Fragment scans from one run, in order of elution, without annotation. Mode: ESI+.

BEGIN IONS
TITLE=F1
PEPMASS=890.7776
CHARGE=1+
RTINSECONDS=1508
595.507 11
596.508 19
597.525 25
598.504 6
599.535 7
612.246 8
854.807 7
855.784 22
872.817 100
873.759 71
END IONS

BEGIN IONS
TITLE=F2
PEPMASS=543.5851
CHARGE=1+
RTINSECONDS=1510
125.087 59
139.079 32
151.071 34
165.092 41
179.125 40
263.241 54
319.324 100
333.349 32
347.365 39
525.517 32
END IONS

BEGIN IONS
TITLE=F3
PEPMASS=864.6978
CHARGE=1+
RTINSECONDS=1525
544.480 10
545.539 11
567.479 12
568.530 11
569.507 11
597.573 16
598.573 37
599.566 45
846.989 100
847.775 88
END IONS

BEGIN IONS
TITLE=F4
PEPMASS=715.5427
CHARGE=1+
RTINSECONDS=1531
678.791 8
679.797 4
696.800 100
697.760 44
END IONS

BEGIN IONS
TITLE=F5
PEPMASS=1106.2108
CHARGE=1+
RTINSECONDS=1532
552.770 61
553.655 100
554.592 56
END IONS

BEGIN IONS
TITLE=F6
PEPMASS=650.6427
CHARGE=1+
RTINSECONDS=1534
266.284 7
284.294 11
295.299 47
322.346 9
323.330 49
340.356 100
351.361 4
384.382 4
632.632 14
650.636 61
END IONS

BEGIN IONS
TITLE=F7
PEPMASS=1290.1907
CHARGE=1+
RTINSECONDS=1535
552.668 100
738.764 7
876.562 5
880.415 5
1005.911 3
1228.028 3
1254.155 5
1258.194 5
1272.174 44
1273.087 19
END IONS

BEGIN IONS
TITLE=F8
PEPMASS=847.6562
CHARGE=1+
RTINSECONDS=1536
543.438 2
581.388 7
593.445 2
635.580 4
689.556 8
691.608 2
811.816 7
819.853 3
829.732 100
830.688 8
END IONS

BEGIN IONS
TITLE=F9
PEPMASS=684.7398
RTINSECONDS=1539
132.138 15
133.141 3
264.268 8
265.253 3
282.279 23
300.289 11
552.607 19
553.610 100
648.627 9
666.638 41
END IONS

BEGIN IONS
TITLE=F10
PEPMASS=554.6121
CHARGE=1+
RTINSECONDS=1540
296.331 14
297.334 20
298.337 4
300.325 2
301.329 2
535.600 10
536.604 6
554.613 100
END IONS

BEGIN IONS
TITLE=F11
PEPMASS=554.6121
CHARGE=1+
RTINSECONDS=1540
535.831 100
536.834 11
END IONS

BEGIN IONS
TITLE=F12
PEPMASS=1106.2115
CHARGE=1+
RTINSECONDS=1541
296.330 4
297.333 2
535.598 2
552.606 51
553.610 100
554.613 52
END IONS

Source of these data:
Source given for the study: soil microbial community
Instrument: LTQ Orbitrap Velos Pro
Method: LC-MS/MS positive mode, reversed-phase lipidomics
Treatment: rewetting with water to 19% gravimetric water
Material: arid grassland soil
Time: 90 min after wet-up
Study: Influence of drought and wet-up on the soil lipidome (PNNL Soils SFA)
